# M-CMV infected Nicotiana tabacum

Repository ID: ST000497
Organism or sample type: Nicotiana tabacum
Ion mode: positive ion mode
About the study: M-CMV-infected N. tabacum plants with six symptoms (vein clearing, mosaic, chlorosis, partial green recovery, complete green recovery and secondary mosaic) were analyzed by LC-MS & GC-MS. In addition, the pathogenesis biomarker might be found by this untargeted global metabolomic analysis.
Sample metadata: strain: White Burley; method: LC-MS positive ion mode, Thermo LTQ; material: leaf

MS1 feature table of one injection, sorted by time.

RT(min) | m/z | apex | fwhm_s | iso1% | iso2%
0.65 | 801.0 | 1.6e4 | 4 | - | -
0.65 | 957.8 | 1.5e4 | 2 | 81 | -
0.65 | 994.7 | 1.5e4 | 3 | - | -
0.65 | 976.9 | 1.5e4 | 3 | - | -
0.65 | 342.1 | 1.5e4 | 3 | - | -
0.65 | 589.3 | 1.4e4 | 1 | - | -
0.65 | 380.0 | 1.4e4 | 2 | - | -
0.65 | 867.7 | 1.4e4 | 7 | - | -
0.65 | 787.9 | 1.4e4 | 3 | - | -
0.65 | 569.0 | 1.3e4 | 2 | - | -
0.65 | 855.7 | 1.2e4 | 2 | - | -
0.65 | 952.7 | 1.2e4 | 2 | 94 | -
0.65 | 564.0 | 1.1e4 | 1 | - | -
0.65 | 267.1 | 4.9e4 | 1 | 18 | -
0.65 | 330.3 | 2.1e4 | 1 | - | -
0.65 | 239.0 | 1.6e4 | 2 | - | -
0.65 | 174.0 | 1.5e4 | 2 | - | -
0.65 | 766.8 | 1.3e4 | 4 | - | -
0.65 | 237.2 | 1.1e4 | 2 | - | -
0.65 | 368.9 | 1.1e4 | 2 | - | -
0.66 | 266.2 | 3.7e4 | 3 | - | -
0.66 | 412.8 | 1.4e4 | 1 | - | -
0.67 | 332.1 | 2.6e4 | 4 | - | -
0.67 | 276.2 | 2.1e4 | 2 | - | -
0.67 | 392.1 | 1.5e4 | 2 | - | -
0.67 | 355.3 | 4.2e4 | 2 | - | -
0.67 | 306.3 | 2.1e4 | 2 | - | -
0.69 | 201.1 | 5.3e4 | 4 | - | -
0.69 | 152.1 | 4.7e4 | 3 | - | -
0.69 | 350.1 | 4.9e4 | 2 | - | -
0.69 | 141.1 | 3.5e4 | 2 | - | -
0.69 | 349.4 | 2.4e4 | 2 | - | -
0.69 | 331.6 | 2.2e4 | 2 | - | -
0.69 | 367.3 | 1.7e4 | 2 | - | -
0.69 | 368.0 | 1.6e4 | 4 | - | -
0.69 | 258.3 | 1.4e4 | 2 | - | -
0.69 | 285.2 | 1.2e4 | 3 | - | -
0.70 | 194.9 | 3.7e4 | 3 | - | -
0.70 | 166.1 | 3.7e4 | 3 | - | -
0.70 | 220.1 | 3.5e4 | 4 | - | -
0.70 | 177.1 | 2.5e4 | 3 | - | -
0.70 | 114.1 | 1.7e4 | 5 | - | -
0.70 | 140.1 | 1.3e4 | 5 | - | -
0.71 | 309.2 | 5.0e4 | 2 | - | -
0.72 | 222.1 | 2.0e4 | 5 | - | -
0.72 | 256.1 | 1.8e4 | 2 | - | -
0.72 | 179.2 | 5.4e4 | 2 | - | -
0.72 | 143.1 | 2.5e4 | 31 | - | -
0.72 | 100.1 | 2.1e4 | 8 | - | -
0.72 | 310.2 | 1.8e4 | 3 | - | -
0.73 | 160.1 | 4.6e4 | 2 | - | -
0.73 | 228.1 | 3.1e4 | 6 | 20 | 19
0.73 | 246.3 | 2.3e4 | 2 | - | -
0.73 | 110.1 | 1.9e4 | 3 | - | -
0.74 | 132.1 | 4.5e4 | 2 | - | -
0.74 | 360.2 | 4.2e4 | 2 | - | -
0.74 | 111.0 | 2.4e4 | 5 | - | -
0.74 | 125.0 | 2.0e4 | 6 | - | -
0.74 | 372.3 | 1.7e4 | 5 | - | -
0.74 | 251.3 | 1.3e4 | 3 | - | -
0.74 | 115.1 | 3.2e4 | 8 | - | -
0.74 | 346.2 | 1.1e4 | 2 | - | -
0.74 | 252.1 | 1.0e4 | 3 | - | -
0.75 | 231.0 | 5.8e4 | 2 | 14 | -
0.76 | 307.9 | 5.8e4 | 2 | - | -
0.76 | 101.0 | 3.9e4 | 34 | - | -
0.76 | 393.9 | 1.4e4 | 3 | - | -
0.76 | 255.0 | 4.3e4 | 2 | - | -
0.76 | 370.2 | 3.6e4 | 2 | 39 | -
0.76 | 235.1 | 2.4e4 | 2 | - | -
0.77 | 277.3 | 1.5e4 | 3 | - | -
0.78 | 99.0 | 2.9e4 | 31 | - | -
0.78 | 121.0 | 5.0e4 | 33 | - | -
0.80 | 167.1 | 3.2e4 | 12 | - | -
0.80 | 310.0 | 1.1e4 | 3 | - | -
0.80 | 184.1 | 5.6e4 | 3 | - | -
0.80 | 224.2 | 2.6e4 | 6 | - | -
0.80 | 215.1 | 2.3e4 | 3 | - | -
0.80 | 303.7 | 2.0e4 | 3 | - | -
0.80 | 165.1 | 1.9e4 | 10 | - | -
0.80 | 400.6 | 1.3e4 | 2 | - | -
0.81 | 401.8 | 3.1e4 | 3 | 16 | -
0.81 | 278.4 | 2.0e4 | 6 | - | -
0.82 | 295.9 | 1.3e4 | 5 | - | -
0.82 | 293.2 | 1.2e4 | 2 | - | -
0.82 | 701.9 | 3.3e4 | 2 | 30 | 9
0.82 | 474.9 | 2.7e4 | 2 | 27 | 15
0.82 | 522.1 | 2.2e4 | 2 | 29 | -
0.82 | 365.2 | 1.5e4 | 2 | 37 | 26
0.82 | 817.0 | 1.4e4 | 2 | - | -
0.82 | 441.0 | 1.2e4 | 2 | - | -
0.82 | 543.4 | 1.1e4 | 4 | 36 | -
0.82 | 324.9 | 1.1e4 | 3 | - | -
0.83 | 269.2 | 2.2e4 | 2 | - | -
0.83 | 676.9 | 1.6e4 | 2 | - | -
0.85 | 151.1 | 4.7e4 | 12 | - | -
0.85 | 248.0 | 3.2e4 | 7 | - | -
0.85 | 306.1 | 1.8e4 | 2 | - | -
0.85 | 343.1 | 1.7e4 | 2 | - | -
0.85 | 196.1 | 1.5e4 | 9 | - | -
0.85 | 158.1 | 1.1e4 | 19 | - | -
0.86 | 182.0 | 4.6e4 | 5 | - | -
0.86 | 264.3 | 4.3e4 | 2 | 30 | -
0.86 | 138.0 | 3.3e4 | 2 | - | -
0.86 | 206.2 | 2.2e4 | 7 | - | -
0.86 | 273.2 | 2.0e4 | 2 | - | -
0.86 | 190.1 | 6.1e4 | 2 | - | -
0.86 | 272.2 | 6.0e4 | 2 | - | -
0.87 | 166.1 | 2.9e4 | 15 | - | -
0.87 | 240.1 | 1.8e4 | 6 | - | -
0.87 | 236.0 | 1.4e4 | 3 | - | -
0.87 | 455.2 | 1.2e4 | 4 | - | -
0.88 | 584.0 | 3.5e4 | 2 | - | -
0.88 | 285.5 | 2.2e4 | 3 | - | -
0.88 | 320.0 | 1.8e4 | 5 | - | -
0.88 | 267.1 | 1.8e4 | 3 | - | -
0.88 | 214.2 | 1.8e4 | 2 | - | -
0.88 | 241.4 | 1.4e4 | 6 | - | -
0.89 | 161.1 | 5.9e4 | 2 | - | -
0.89 | 247.3 | 4.2e4 | 2 | - | -
0.89 | 340.1 | 4.0e4 | 4 | - | -
0.89 | 436.8 | 3.9e4 | 3 | - | -
0.89 | 245.2 | 2.9e4 | 2 | - | -
0.89 | 288.0 | 2.1e4 | 4 | - | -
0.89 | 325.1 | 1.8e4 | 6 | 33 | -
0.89 | 456.9 | 1.7e4 | 5 | 38 | -
0.90 | 472.9 | 3.0e4 | 4 | 23 | -
0.90 | 458.8 | 1.4e4 | 4 | 43 | -
0.90 | 246.2 | 1.4e4 | 4 | - | -
0.90 | 286.2 | 1.3e4 | 5 | - | -
0.91 | 269.9 | 4.2e4 | 2 | - | -
0.91 | 208.2 | 1.7e4 | 8 | - | -
0.92 | 330.2 | 5.9e4 | 2 | - | -
0.92 | 209.0 | 2.1e4 | 3 | - | -
0.92 | 413.9 | 2.1e4 | 3 | 23 | -
0.92 | 369.0 | 1.9e4 | 2 | - | -
0.92 | 441.0 | 1.4e4 | 5 | - | -
0.92 | 324.1 | 1.2e4 | 7 | - | -
0.93 | 284.2 | 1.8e4 | 3 | - | -
0.93 | 266.0 | 1.4e4 | 13 | - | -
0.94 | 218.2 | 1.9e4 | 2 | - | -
0.94 | 212.0 | 1.6e4 | 6 | - | -
0.94 | 341.2 | 1.6e4 | 5 | - | -
0.94 | 234.1 | 1.5e4 | 11 | - | -
0.94 | 260.2 | 1.3e4 | 3 | - | -
0.95 | 197.3 | 1.8e4 | 11 | - | -
0.95 | 486.6 | 1.1e4 | 4 | - | -
0.95 | 310.0 | 1.1e4 | 2 | - | -
0.96 | 234.9 | 4.0e4 | 2 | - | -
0.96 | 396.0 | 2.9e4 | 2 | 27 | -
0.96 | 191.0 | 2.3e4 | 2 | - | -
0.96 | 251.9 | 1.6e4 | 4 | - | -
0.97 | 178.0 | 1.3e4 | 18 | - | -
0.97 | 220.1 | 5.0e4 | 2 | - | -
0.98 | 162.2 | 2.8e4 | 4 | - | -
0.98 | 233.2 | 1.3e4 | 4 | - | -
0.98 | 477.6 | 1.1e4 | 2 | 27 | -
0.99 | 484.3 | 1.2e4 | 2 | - | -
0.99 | 219.1 | 5.8e4 | 3 | - | -
0.99 | 174.1 | 3.7e4 | 3 | - | -
1.01 | 217.1 | 2.9e4 | 3 | - | -
1.01 | 346.1 | 1.5e4 | 2 | 31 | -
1.02 | 86.0 | 2.1e4 | 2 | - | -
1.02 | 280.1 | 3.7e4 | 24 | 26 | -
1.02 | 295.8 | 1.6e4 | 14 | - | -
1.02 | 302.1 | 1.5e4 | 2 | - | -
1.02 | 176.1 | 1.2e4 | 9 | - | -
1.03 | 295.2 | 1.5e4 | 8 | - | -
1.04 | 189.1 | 1.3e4 | 5 | - | -
1.05 | 192.1 | 3.5e4 | 3 | - | -
1.05 | 194.1 | 1.6e4 | 5 | - | -
1.05 | 251.0 | 1.3e4 | 3 | - | -
1.06 | 164.1 | 3.7e4 | 14 | - | -
1.06 | 238.1 | 1.6e4 | 4 | - | -
1.07 | 128.1 | 1.8e4 | 2 | - | -
1.07 | 303.5 | 1.7e4 | 4 | - | -
1.07 | 254.0 | 1.4e4 | 3 | - | -
1.07 | 245.1 | 1.3e4 | 2 | - | -
1.08 | 243.0 | 4.1e4 | 2 | - | -
1.08 | 447.9 | 3.7e4 | 3 | - | -
1.08 | 338.2 | 3.4e4 | 2 | - | -
1.08 | 317.6 | 3.0e4 | 1 | - | -
1.08 | 296.9 | 1.4e4 | 2 | - | -
1.08 | 729.9 | 1.1e4 | 2 | - | -
1.09 | 426.9 | 3.4e4 | 2 | 32 | -
1.09 | 222.0 | 2.8e4 | 2 | - | -
1.10 | 108.0 | 1.6e4 | 27 | - | -
1.10 | 316.2 | 1.4e4 | 5 | - | -
1.10 | 284.2 | 1.4e4 | 4 | - | -
1.10 | 517.9 | 1.9e4 | 2 | 46 | -
1.11 | 322.1 | 1.9e4 | 2 | - | -
1.11 | 263.1 | 1.1e4 | 2 | - | -
1.11 | 393.1 | 1.1e4 | 2 | - | -
1.11 | 271.9 | 1.1e4 | 3 | - | -
1.12 | 142.2 | 4.3e4 | 2 | - | -
1.12 | 402.6 | 3.9e4 | 3 | 31 | -
1.12 | 303.6 | 3.6e4 | 2 | - | -
1.12 | 175.1 | 3.4e4 | 3 | - | -
1.12 | 608.0 | 2.5e4 | 1 | - | -
1.12 | 414.8 | 1.7e4 | 2 | - | -
1.12 | 476.5 | 1.1e4 | 3 | 49 | -
1.12 | 228.1 | 1.1e4 | 3 | - | -
1.12 | 431.0 | 4.9e4 | 3 | 19 | 17
1.12 | 661.7 | 4.4e4 | 2 | - | -
1.12 | 169.1 | 4.2e4 | 4 | - | -
1.12 | 510.1 | 3.4e4 | 2 | - | -
1.12 | 662.6 | 3.1e4 | 2 | - | -
1.12 | 511.0 | 2.2e4 | 2 | 51 | -
1.12 | 475.7 | 2.0e4 | 3 | - | -
1.12 | 610.0 | 2.0e4 | 3 | - | -
1.12 | 513.0 | 1.7e4 | 2 | - | -
1.12 | 439.1 | 1.5e4 | 2 | - | -
1.12 | 509.5 | 1.4e4 | 3 | - | -
1.12 | 449.1 | 1.2e4 | 3 | 35 | -
1.12 | 272.4 | 1.1e4 | 3 | - | -
1.13 | 124.1 | 3.6e4 | 3 | - | -
1.13 | 302.0 | 1.2e4 | 3 | - | -
1.13 | 301.2 | 1.2e4 | 5 | - | -
1.14 | 220.2 | 1.8e4 | 2 | - | -
1.14 | 411.4 | 1.5e4 | 1 | - | -
1.14 | 274.2 | 1.0e4 | 3 | - | -
1.15 | 180.1 | 4.3e4 | 2 | - | -
1.15 | 148.1 | 3.0e4 | 3 | - | -
1.15 | 356.1 | 2.5e4 | 1 | 28 | -
1.15 | 206.2 | 2.4e4 | 3 | - | -
1.15 | 183.1 | 1.6e4 | 20 | - | -
1.16 | 314.1 | 4.9e4 | 3 | 24 | -
1.16 | 341.2 | 4.6e4 | 2 | - | -
1.16 | 515.4 | 4.1e4 | 2 | - | -
1.16 | 308.2 | 3.2e4 | 1 | 24 | -
1.16 | 231.1 | 3.2e4 | 2 | - | -
1.16 | 229.2 | 1.9e4 | 1 | - | -
1.16 | 344.2 | 1.1e4 | 1 | - | -
1.17 | 362.9 | 5.9e4 | 5 | - | -
1.17 | 235.3 | 5.3e4 | 2 | - | -
1.17 | 588.9 | 5.3e4 | 3 | 15 | -
1.17 | 360.2 | 3.1e4 | 2 | - | -
1.17 | 196.0 | 2.6e4 | 4 | - | -
1.17 | 423.1 | 2.6e4 | 3 | - | -
1.17 | 296.1 | 1.1e4 | 5 | - | -
1.17 | 638.1 | 1.0e4 | 2 | - | -
1.19 | 278.1 | 1.2e4 | 3 | - | -
1.20 | 292.0 | 1.2e4 | 3 | - | -
1.21 | 80.2 | 3.6e4 | 2 | - | -
1.21 | 227.2 | 1.1e4 | 5 | - | -
1.21 | 515.4 | 4.1e4 | 2 | 42 | -
1.21 | 238.9 | 2.0e4 | 5 | - | -
1.21 | 838.5 | 1.5e4 | 4 | - | -
1.21 | 436.1 | 1.2e4 | 6 | - | -
1.21 | 875.8 | 1.1e4 | 2 | - | -
1.22 | 362.0 | 4.7e4 | 5 | - | -
1.22 | 441.0 | 4.6e4 | 9 | 31 | 21
1.22 | 82.8 | 4.0e4 | 7 | - | -
1.22 | 286.7 | 2.4e4 | 2 | - | -
1.22 | 363.9 | 1.4e4 | 4 | - | -
1.23 | 354.8 | 5.9e4 | 2 | 14 | 4
1.23 | 235.1 | 4.0e4 | 4 | - | -
1.23 | 400.2 | 1.7e4 | 3 | - | -
1.23 | 326.9 | 1.6e4 | 5 | - | -
1.23 | 250.0 | 1.2e4 | 4 | - | -
1.24 | 110.9 | 5.9e4 | 8 | - | -
1.24 | 81.0 | 1.3e4 | 6 | - | -
1.24 | 387.9 | 1.2e4 | 4 | - | -
1.26 | 144.1 | 5.3e4 | 2 | - | -
1.26 | 440.3 | 3.4e4 | 3 | - | -
1.26 | 172.2 | 3.3e4 | 3 | - | -
1.26 | 160.2 | 2.3e4 | 4 | - | -
1.26 | 630.6 | 1.1e4 | 3 | 63 | -
1.26 | 224.8 | 5.0e4 | 5 | - | -
1.26 | 138.1 | 3.9e4 | 2 | - | -
1.26 | 646.6 | 2.1e4 | 2 | 33 | -
1.26 | 137.1 | 1.9e4 | 14 | - | -
1.26 | 449.8 | 1.7e4 | 4 | - | -
1.27 | 215.0 | 5.9e4 | 7 | - | -
1.27 | 258.2 | 5.4e4 | 2 | - | -
1.27 | 406.9 | 5.2e4 | 6 | 13 | 12
1.27 | 110.2 | 3.0e4 | 2 | - | -
1.27 | 354.2 | 2.8e4 | 3 | - | -
1.27 | 259.1 | 2.3e4 | 2 | - | -
1.27 | 400.1 | 1.6e4 | 2 | - | -
1.28 | 316.1 | 4.7e4 | 2 | 21 | -
1.28 | 224.2 | 3.5e4 | 2 | - | -
1.28 | 230.2 | 1.5e4 | 3 | - | -
1.28 | 308.1 | 1.4e4 | 2 | - | -
1.28 | 120.2 | 2.5e4 | 15 | - | -
1.28 | 292.2 | 2.0e4 | 2 | - | -
1.29 | 214.2 | 2.2e4 | 2 | - | -
1.29 | 286.3 | 1.7e4 | 7 | - | -
1.30 | 344.2 | 1.7e4 | 2 | - | -
1.30 | 297.1 | 1.7e4 | 2 | - | -
1.30 | 295.2 | 1.7e4 | 7 | - | -
1.30 | 303.5 | 1.0e4 | 2 | - | -
1.31 | 341.1 | 4.1e4 | 2 | 25 | -
1.31 | 265.8 | 1.8e4 | 2 | - | -
1.31 | 263.0 | 1.3e4 | 2 | - | -
1.31 | 261.7 | 1.2e4 | 4 | - | -
1.32 | 339.0 | 5.8e4 | 2 | 19 | -
1.32 | 267.0 | 3.8e4 | 2 | - | -
1.32 | 256.2 | 3.5e4 | 2 | 17 | -
1.32 | 107.0 | 2.9e4 | 3 | - | -
1.32 | 233.3 | 2.2e4 | 3 | - | -
1.32 | 206.1 | 1.9e4 | 3 | - | -
1.32 | 338.2 | 1.8e4 | 2 | - | -
1.32 | 288.1 | 1.6e4 | 4 | - | -
1.32 | 244.1 | 1.4e4 | 3 | - | -
1.32 | 366.2 | 1.3e4 | 2 | - | -
1.32 | 271.2 | 1.1e4 | 11 | - | -
1.32 | 439.0 | 5.9e4 | 2 | - | -
1.32 | 321.9 | 3.6e4 | 2 | - | -
1.32 | 290.1 | 2.7e4 | 3 | - | -
1.32 | 245.1 | 2.3e4 | 3 | - | -
1.32 | 320.1 | 1.7e4 | 3 | - | -
1.32 | 447.2 | 1.3e4 | 2 | 33 | -
1.32 | 247.9 | 1.3e4 | 3 | - | -
1.32 | 289.2 | 1.3e4 | 3 | - | -
1.32 | 207.1 | 1.0e4 | 4 | - | -
1.33 | 291.2 | 1.5e4 | 2 | - | -
1.33 | 220.1 | 1.2e4 | 3 | - | -
1.34 | 146.2 | 1.8e4 | 3 | - | -
1.34 | 214.2 | 1.6e4 | 2 | - | -
1.34 | 266.0 | 1.6e4 | 1 | - | -
1.34 | 216.2 | 1.2e4 | 7 | - | -
1.34 | 251.2 | 1.1e4 | 2 | - | -
1.34 | 296.6 | 1.0e4 | 3 | - | -
1.35 | 175.1 | 1.6e4 | 2 | - | -
1.35 | 249.1 | 1.8e4 | 2 | - | -
1.35 | 312.2 | 1.2e4 | 2 | - | -
1.36 | 794.2 | 1.7e4 | 2 | - | -
1.36 | 323.1 | 6.1e4 | 2 | - | -
1.36 | 416.1 | 3.9e4 | 2 | 22 | -
1.36 | 270.1 | 2.8e4 | 2 | - | -
1.36 | 208.1 | 2.1e4 | 3 | - | -
1.36 | 464.1 | 2.0e4 | 2 | 35 | 18
1.36 | 318.0 | 1.9e4 | 5 | - | -
1.36 | 423.9 | 1.5e4 | 2 | - | -
1.36 | 609.4 | 1.1e4 | 2 | 43 | -
1.36 | 800.9 | 1.1e4 | 2 | - | -
1.36 | 616.2 | 1.1e4 | 1 | - | -
1.37 | 366.3 | 3.6e4 | 2 | - | -
1.37 | 375.0 | 2.0e4 | 2 | - | -
1.37 | 318.2 | 1.6e4 | 2 | - | -
1.37 | 362.8 | 1.2e4 | 2 | - | -
1.37 | 317.0 | 1.1e4 | 3 | - | -
1.37 | 415.5 | 1.1e4 | 2 | - | -
1.37 | 231.2 | 1.1e4 | 4 | - | -
1.38 | 209.2 | 3.3e4 | 1 | - | -
1.38 | 425.9 | 2.4e4 | 3 | - | -
1.38 | 341.1 | 1.4e4 | 2 | - | -
1.38 | 357.4 | 1.3e4 | 2 | - | -
1.38 | 238.1 | 1.3e4 | 5 | - | -
1.38 | 431.1 | 1.1e4 | 3 | - | -
1.38 | 190.1 | 2.5e4 | 2 | - | -
1.38 | 177.1 | 2.3e4 | 2 | - | -
1.38 | 429.2 | 2.2e4 | 2 | - | -
1.39 | 142.0 | 5.9e4 | 2 | - | -
1.39 | 453.8 | 2.2e4 | 2 | 21 | -
1.39 | 488.3 | 1.8e4 | 3 | - | -
1.39 | 375.9 | 1.4e4 | 3 | - | -
1.39 | 345.2 | 1.1e4 | 3 | - | -
1.40 | 248.1 | 2.8e4 | 2 | - | -
1.40 | 300.1 | 2.5e4 | 2 | - | -
1.40 | 174.1 | 1.7e4 | 8 | - | -
1.40 | 301.2 | 1.1e4 | 10 | - | -
1.41 | 324.9 | 3.1e4 | 2 | 32 | -
1.41 | 193.0 | 2.2e4 | 5 | - | -
1.41 | 241.2 | 2.2e4 | 14 | - | -
1.41 | 156.2 | 1.5e4 | 2 | - | -
1.41 | 440.9 | 5.8e4 | 2 | 19 | -
1.41 | 330.1 | 4.2e4 | 2 | - | -
1.41 | 235.3 | 2.8e4 | 2 | - | -
1.41 | 498.8 | 1.4e4 | 1 | - | -
1.42 | 261.2 | 3.5e4 | 3 | - | -
1.42 | 263.2 | 3.2e4 | 2 | - | -
1.42 | 353.6 | 2.4e4 | 1 | - | -
1.42 | 264.1 | 1.9e4 | 2 | - | -
1.42 | 322.1 | 1.1e4 | 2 | - | -
1.43 | 119.0 | 4.8e4 | 2 | - | -
1.43 | 192.1 | 2.5e4 | 6 | - | -
1.43 | 141.1 | 2.4e4 | 3 | - | -
1.43 | 396.0 | 2.1e4 | 2 | - | -
1.43 | 268.1 | 1.6e4 | 2 | - | -
1.43 | 242.1 | 1.2e4 | 3 | - | -
1.44 | 295.7 | 2.5e4 | 4 | - | -
1.44 | 221.1 | 1.6e4 | 3 | - | -
1.44 | 225.1 | 1.4e4 | 7 | - | -
1.45 | 226.1 | 5.1e4 | 2 | - | -
1.45 | 169.1 | 3.7e4 | 21 | - | -
1.45 | 236.0 | 3.6e4 | 6 | - | -
1.45 | 188.0 | 3.3e4 | 3 | - | -
1.45 | 338.3 | 1.5e4 | 2 | - | -
1.45 | 253.1 | 1.5e4 | 5 | - | -
1.45 | 290.1 | 1.3e4 | 2 | - | -
1.45 | 332.1 | 1.2e4 | 2 | - | -
1.45 | 309.1 | 1.2e4 | 11 | - | -
1.46 | 304.1 | 6.0e4 | 9 | - | -
1.46 | 286.1 | 4.5e4 | 2 | - | -
1.46 | 291.2 | 4.4e4 | 2 | - | -
1.46 | 233.1 | 1.4e4 | 7 | - | -
1.46 | 232.1 | 1.3e4 | 6 | - | -
1.46 | 260.1 | 1.2e4 | 3 | - | -
